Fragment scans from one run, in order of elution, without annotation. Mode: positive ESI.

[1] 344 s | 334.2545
{"mz": [81.048, 82.055, 83.063, 95.062, 110.074, 128.084, 129.087, 149.063, 334.257],
 "y": [44, 35, 61, 388, 275, 1000, 72, 77, 105]}

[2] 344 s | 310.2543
{"mz": [81.047, 82.055, 83.062, 93.045, 95.062, 110.073, 128.084, 129.087, 310.252],
 "y": [53, 67, 88, 30, 400, 270, 1000, 56, 45]}

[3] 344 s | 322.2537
{"mz": [81.046, 82.055, 83.062, 93.047, 95.062, 96.065, 110.072, 121.103, 128.084, 129.087, 322.254],
 "y": [82, 55, 65, 39, 374, 32, 271, 39, 1000, 52, 98]}

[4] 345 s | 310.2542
{"mz": [81.047, 82.054, 83.062, 93.047, 95.062, 96.065, 110.073, 128.084, 129.087, 310.256],
 "y": [45, 69, 110, 51, 448, 35, 324, 1000, 56, 49]}

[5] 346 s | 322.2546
{"mz": [81.047, 82.053, 83.062, 93.045, 95.061, 95.086, 110.074, 128.083, 129.085, 322.256],
 "y": [100, 74, 76, 75, 372, 32, 290, 1000, 62, 51]}

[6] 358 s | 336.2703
{"mz": [81.046, 82.053, 83.058, 95.062, 110.073, 128.084, 290.256, 317.081, 336.269],
 "y": [102, 48, 75, 266, 193, 1000, 49, 53, 150]}

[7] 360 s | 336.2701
{"mz": [81.045, 82.054, 83.062, 93.045, 95.062, 96.066, 110.073, 128.084, 129.086, 336.269],
 "y": [41, 53, 71, 32, 396, 31, 233, 1000, 48, 88]}

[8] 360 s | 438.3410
{"mz": [95.060, 110.074, 156.079, 157.080, 374.321, 420.331, 421.333, 438.340],
 "y": [32, 626, 1000, 62, 112, 282, 89, 78]}

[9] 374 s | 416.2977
{"mz": [110.074, 111.075, 156.079, 157.084, 416.298],
 "y": [826, 70, 1000, 72, 206]}

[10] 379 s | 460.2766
{"mz": [91.056, 107.086, 119.086, 120.089, 129.054, 135.083, 136.085, 260.168, 281.143, 415.220],
 "y": [44, 95, 1000, 113, 64, 508, 50, 40, 60, 53]}

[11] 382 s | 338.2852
{"mz": [82.054, 83.061, 95.062, 110.072, 128.083, 129.088, 338.284],
 "y": [54, 81, 204, 272, 1000, 69, 104]}

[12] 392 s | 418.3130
{"mz": [110.073, 111.076, 156.079, 157.080, 372.310, 418.312],
 "y": [921, 38, 1000, 94, 40, 249]}

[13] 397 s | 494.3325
{"mz": [86.097, 104.109, 125.001, 184.076, 185.079, 311.263, 476.322, 494.332],
 "y": [35, 218, 78, 1000, 81, 55, 33, 146]}

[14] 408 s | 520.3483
{"mz": [104.108, 125.002, 184.076, 185.080, 337.281, 502.341, 520.346],
 "y": [193, 49, 1000, 62, 36, 55, 261]}

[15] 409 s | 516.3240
{"mz": [86.098, 104.108, 125.001, 184.076, 294.247, 337.277, 502.340],
 "y": [31, 219, 50, 1000, 38, 33, 43]}

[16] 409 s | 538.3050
{"mz": [86.097, 104.085, 104.109, 146.987, 337.213, 337.278, 419.266, 473.204, 478.291, 479.282, 483.255, 484.258, 502.322, 509.787, 538.310],
 "y": [59, 51, 372, 173, 56, 79, 54, 55, 149, 95, 1000, 185, 59, 63, 208]}

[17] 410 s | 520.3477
{"mz": [86.098, 104.108, 125.002, 184.076, 185.079, 337.280, 502.338, 520.347],
 "y": [43, 229, 68, 1000, 62, 34, 39, 177]}

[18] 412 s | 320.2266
{"mz": [95.086, 107.052, 120.082, 121.085, 131.050, 166.089],
 "y": [47, 41, 1000, 100, 76, 284]}

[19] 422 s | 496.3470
{"mz": [104.108, 125.002, 184.077, 185.078, 313.277, 478.336, 496.348],
 "y": [162, 43, 1000, 80, 38, 56, 201]}

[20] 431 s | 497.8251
{"mz": [87.047, 89.061, 102.072, 121.067, 122.067, 133.088, 134.093, 144.079, 147.083, 149.099, 155.100, 163.118, 165.094, 166.095, 175.100, 177.114, 209.119, 221.141, 233.194, 234.197, 265.166, 277.222, 278.226, 363.187, 407.210, 451.238, 452.243, 495.263],
 "y": [159, 391, 75, 494, 95, 1000, 85, 152, 417, 119, 117, 83, 293, 75, 74, 335, 96, 92, 780, 224, 75, 287, 179, 112, 298, 334, 79, 124]}

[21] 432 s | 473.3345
{"mz": [87.046, 89.061, 118.078, 121.067, 133.088, 134.091, 135.084, 144.080, 147.082, 149.097, 163.113, 165.093, 175.097, 177.114, 196.092, 199.098, 221.144, 233.073, 233.194, 277.100, 277.222, 278.224, 287.150, 363.187, 407.208, 408.224, 419.232, 451.235],
 "y": [95, 583, 82, 922, 915, 99, 104, 96, 239, 218, 102, 242, 108, 334, 77, 93, 76, 130, 1000, 85, 380, 89, 102, 223, 277, 101, 83, 303]}

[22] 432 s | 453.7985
{"mz": [89.061, 105.046, 119.051, 121.067, 122.069, 124.081, 133.088, 147.082, 149.097, 165.093, 177.113, 196.091, 207.053, 209.121, 214.121, 218.104, 233.077, 233.193, 234.197, 243.126, 251.081, 277.222, 363.182, 407.212, 431.258, 437.247, 451.234],
 "y": [577, 116, 97, 1000, 154, 151, 660, 311, 234, 242, 272, 120, 102, 117, 133, 168, 108, 726, 147, 94, 131, 282, 180, 389, 236, 90, 310]}

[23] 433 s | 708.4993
{"mz": [87.045, 89.061, 121.066, 131.072, 133.088, 134.090, 147.083, 149.098, 165.094, 175.100, 177.115, 191.110, 209.120, 211.137, 221.141, 233.193, 234.197, 259.209, 265.168, 277.221, 278.224, 303.238, 321.248, 322.251, 579.346, 691.473, 692.476, 708.500],
 "y": [52, 306, 166, 66, 847, 48, 171, 58, 232, 84, 437, 66, 114, 38, 93, 728, 133, 89, 56, 1000, 201, 60, 166, 39, 87, 395, 177, 718]}

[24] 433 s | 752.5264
{"mz": [87.046, 89.061, 121.066, 131.072, 133.088, 134.091, 147.082, 149.098, 165.093, 175.100, 177.115, 191.109, 209.120, 211.136, 221.141, 233.193, 234.198, 259.209, 265.168, 277.221, 278.224, 303.237, 309.196, 321.247, 623.375, 735.500, 736.502, 752.525],
 "y": [51, 322, 150, 96, 975, 72, 172, 63, 257, 111, 490, 75, 120, 53, 126, 672, 117, 94, 73, 1000, 214, 69, 48, 188, 64, 376, 172, 922]}

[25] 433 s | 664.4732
{"mz": [89.061, 121.066, 131.072, 133.088, 134.092, 147.082, 149.098, 165.093, 175.099, 177.115, 178.119, 191.109, 209.120, 211.136, 221.141, 233.193, 234.198, 253.147, 259.208, 265.168, 277.220, 278.224, 303.236, 321.247, 535.318, 647.446, 648.449, 664.473],
 "y": [281, 191, 72, 864, 58, 148, 64, 273, 62, 409, 46, 63, 129, 40, 111, 726, 142, 41, 79, 62, 1000, 223, 45, 177, 126, 437, 194, 596]}

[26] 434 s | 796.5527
{"mz": [87.046, 89.061, 121.066, 131.073, 133.087, 134.093, 147.082, 149.099, 165.094, 175.099, 177.115, 178.118, 191.109, 209.121, 221.141, 233.194, 234.196, 235.137, 259.211, 265.168, 277.220, 278.224, 303.236, 321.246, 667.395, 779.527, 780.533, 796.554],
 "y": [54, 365, 128, 101, 935, 71, 124, 78, 180, 120, 419, 51, 78, 97, 96, 628, 112, 57, 76, 51, 937, 207, 68, 150, 51, 302, 119, 1000]}

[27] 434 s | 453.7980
{"mz": [450.297, 451.300],
 "y": [140, 1000]}

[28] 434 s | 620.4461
{"mz": [89.061, 121.066, 131.072, 133.088, 134.091, 147.082, 149.097, 165.093, 175.099, 177.115, 191.109, 209.120, 221.141, 233.194, 234.197, 259.210, 277.220, 278.223, 303.236, 321.247, 477.996, 491.291, 492.298, 540.013, 558.025, 603.419, 604.422, 620.445],
 "y": [343, 247, 44, 821, 59, 212, 79, 328, 49, 353, 62, 145, 85, 878, 162, 81, 1000, 210, 41, 144, 54, 154, 46, 144, 53, 376, 150, 350]}

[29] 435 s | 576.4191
{"mz": [89.061, 121.066, 133.088, 134.091, 147.082, 149.098, 163.113, 165.093, 166.096, 177.115, 178.119, 191.110, 209.120, 221.142, 233.193, 234.196, 253.147, 259.210, 277.220, 278.224, 321.247, 359.210, 447.265, 448.269, 559.392, 560.395, 576.419],
 "y": [271, 276, 749, 54, 212, 79, 35, 388, 49, 299, 38, 48, 170, 81, 822, 147, 37, 63, 1000, 195, 124, 39, 239, 69, 393, 129, 200]}

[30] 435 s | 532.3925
{"mz": [89.061, 121.067, 122.070, 133.088, 134.091, 147.083, 148.086, 149.098, 163.114, 165.093, 166.097, 177.115, 209.120, 221.141, 233.194, 234.197, 253.149, 259.209, 277.220, 278.224, 315.185, 321.247, 359.212, 403.239, 404.242, 515.365, 516.369, 532.391],
 "y": [350, 487, 37, 629, 58, 231, 38, 82, 44, 479, 57, 281, 212, 55, 1000, 178, 37, 45, 947, 183, 67, 115, 50, 402, 101, 302, 106, 92]}

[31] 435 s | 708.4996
{"mz": [87.047, 89.061, 121.066, 131.074, 133.088, 134.091, 147.082, 149.097, 163.115, 165.095, 167.106, 177.115, 178.116, 191.108, 209.117, 221.143, 233.193, 234.199, 259.210, 265.168, 277.220, 278.226, 321.249, 322.251, 579.339, 691.470, 692.475, 708.499],
 "y": [49, 321, 196, 60, 942, 70, 208, 139, 50, 269, 59, 470, 73, 80, 118, 127, 594, 140, 111, 74, 1000, 186, 116, 50, 86, 361, 164, 604]}

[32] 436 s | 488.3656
{"mz": [89.061, 121.067, 122.070, 133.087, 134.094, 135.083, 147.083, 148.085, 149.097, 163.115, 165.093, 166.098, 177.116, 209.120, 221.144, 233.193, 234.196, 253.146, 271.159, 277.220, 278.225, 315.182, 321.248, 359.212, 360.216, 381.195, 471.339, 472.342],
 "y": [355, 759, 84, 511, 41, 61, 338, 53, 83, 34, 542, 98, 211, 187, 32, 1000, 162, 37, 59, 670, 169, 65, 59, 548, 118, 38, 170, 50]}

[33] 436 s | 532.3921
{"mz": [89.061, 121.066, 122.070, 133.088, 134.093, 135.083, 147.082, 148.087, 149.098, 165.093, 166.096, 177.115, 191.107, 209.120, 221.143, 233.193, 234.197, 259.209, 277.220, 278.223, 315.185, 321.247, 322.250, 403.239, 404.239, 515.365, 516.369, 532.394],
 "y": [332, 517, 52, 788, 59, 36, 217, 41, 86, 470, 38, 273, 43, 215, 41, 1000, 182, 45, 959, 216, 67, 87, 38, 355, 84, 280, 101, 71]}

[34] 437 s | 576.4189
{"mz": [89.061, 121.066, 133.088, 134.092, 147.081, 165.093, 166.099, 167.104, 177.117, 209.119, 211.132, 221.142, 233.194, 234.198, 253.150, 277.220, 278.226, 303.240, 321.241, 447.265, 559.392, 560.396],
 "y": [337, 258, 569, 56, 244, 228, 51, 46, 177, 168, 51, 58, 837, 154, 69, 1000, 202, 46, 130, 199, 255, 88]}

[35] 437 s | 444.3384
{"mz": [89.062, 118.080, 121.067, 133.086, 147.082, 165.093, 209.120, 210.127, 233.192, 234.198, 277.225, 315.184, 355.218],
 "y": [179, 167, 1000, 366, 259, 635, 227, 150, 701, 165, 299, 284, 164]}

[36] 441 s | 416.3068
{"mz": [69.072, 76.041, 83.087, 95.087, 97.067, 107.088, 109.103, 111.119, 125.128, 135.091, 135.118, 136.120, 153.129, 154.133, 182.158, 228.163, 229.164, 230.168, 246.173, 325.191, 325.211, 343.231],
 "y": [49, 163, 116, 39, 104, 70, 66, 51, 39, 55, 1000, 154, 647, 72, 134, 956, 174, 42, 134, 40, 57, 38]}

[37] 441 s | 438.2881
{"mz": [135.119, 153.129, 211.135, 228.162, 250.144, 251.149, 266.112, 278.131, 284.120, 302.128, 320.141, 344.139, 381.268, 438.289],
 "y": [11, 15, 33, 12, 285, 54, 14, 18, 39, 32, 29, 13, 35, 1000]}

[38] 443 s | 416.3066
{"mz": [69.072, 76.041, 83.087, 93.072, 97.066, 107.087, 109.104, 111.083, 111.118, 135.118, 136.123, 153.130, 154.133, 182.157, 228.163, 229.166, 246.174, 247.177],
 "y": [82, 306, 102, 94, 129, 200, 87, 61, 37, 1000, 108, 796, 71, 115, 766, 92, 123, 33]}

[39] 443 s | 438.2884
{"mz": [211.133, 228.160, 250.146, 251.142, 268.155, 278.131, 284.124, 302.135, 320.139, 381.265, 438.289],
 "y": [31, 17, 226, 38, 24, 20, 38, 40, 16, 41, 1000]}

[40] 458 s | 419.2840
{"mz": [112.050, 119.052, 123.046, 136.076, 142.062, 147.045, 165.056, 166.060, 182.085, 293.140, 333.178, 419.282],
 "y": [19, 21, 39, 280, 24, 25, 131, 23, 74, 39, 20, 1000]}

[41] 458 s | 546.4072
{"mz": [85.103, 89.061, 121.066, 133.088, 147.082, 163.117, 165.093, 177.114, 178.120, 247.208, 248.214, 291.235, 292.239, 403.237, 404.236, 529.379, 530.381],
 "y": [142, 352, 387, 487, 177, 99, 463, 222, 96, 1000, 160, 718, 229, 225, 124, 245, 100]}

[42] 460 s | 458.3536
{"mz": [121.066, 122.071, 133.086, 147.081, 165.093, 177.114, 209.118, 247.208, 248.210, 291.234, 315.183, 316.189, 337.166, 377.195],
 "y": [1000, 196, 558, 349, 750, 300, 230, 972, 187, 413, 677, 159, 236, 303]}

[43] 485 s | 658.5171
{"mz": [89.060, 90.064, 133.087, 177.115, 221.141, 459.285, 460.290, 658.522],
 "y": [279, 79, 1000, 497, 127, 635, 142, 132]}

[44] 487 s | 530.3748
{"mz": [69.069, 76.040, 93.069, 95.088, 97.066, 135.095, 135.119, 136.120, 153.130, 154.131, 171.140, 182.156, 228.163, 229.163, 246.173, 247.176],
 "y": [43, 76, 39, 45, 107, 50, 518, 113, 912, 81, 142, 69, 1000, 169, 205, 45]}

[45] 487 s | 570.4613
{"mz": [89.060, 133.087, 134.087, 177.114, 221.141, 272.124, 283.179, 284.119, 302.130, 320.143, 371.232, 372.235, 442.256, 570.464],
 "y": [641, 1000, 124, 490, 133, 180, 93, 259, 178, 71, 456, 108, 100, 67]}

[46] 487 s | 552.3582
{"mz": [89.061, 133.089, 155.070, 177.113, 250.144, 325.202, 326.206, 371.233, 420.223, 420.278, 421.285, 552.357],
 "y": [59, 82, 39, 67, 206, 355, 68, 34, 41, 553, 258, 1000]}

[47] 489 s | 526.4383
{"mz": [89.061, 133.087, 134.090, 135.115, 177.114, 239.151, 283.179, 327.204, 328.206],
 "y": [493, 1000, 200, 126, 449, 124, 117, 636, 113]}

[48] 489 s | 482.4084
{"mz": [89.060, 90.065, 133.087, 177.114, 239.156, 283.178],
 "y": [1000, 151, 980, 341, 138, 642]}

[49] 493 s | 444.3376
{"mz": [84.044, 121.104, 136.076, 175.017, 231.079, 254.289, 264.271, 265.275, 282.282, 283.284, 300.290, 306.281, 324.295, 325.299, 342.305, 384.317, 385.315],
 "y": [48, 78, 44, 39, 63, 54, 1000, 288, 834, 149, 37, 170, 305, 80, 46, 191, 55]}

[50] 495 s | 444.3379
{"mz": [84.045, 135.118, 264.272, 265.256, 266.259, 282.282, 283.286, 294.282, 300.297, 306.283, 324.296, 325.297, 342.304, 384.316, 426.331],
 "y": [38, 39, 1000, 314, 77, 548, 127, 33, 43, 125, 197, 49, 96, 113, 38]}

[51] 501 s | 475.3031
{"mz": [251.049, 252.053, 307.113, 308.116, 309.124, 363.176, 364.179, 365.183],
 "y": [771, 69, 1000, 164, 37, 818, 282, 38]}

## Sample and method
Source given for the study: food metagenome
MS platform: maXis
Method: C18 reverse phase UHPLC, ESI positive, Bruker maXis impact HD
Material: Cheese_cow_soft_not_bloomy
Setting: solid material, frozen
Extract: ethanol-water (19:1)
Data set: GFOP - Food - Beverage - Data set 1
Tags: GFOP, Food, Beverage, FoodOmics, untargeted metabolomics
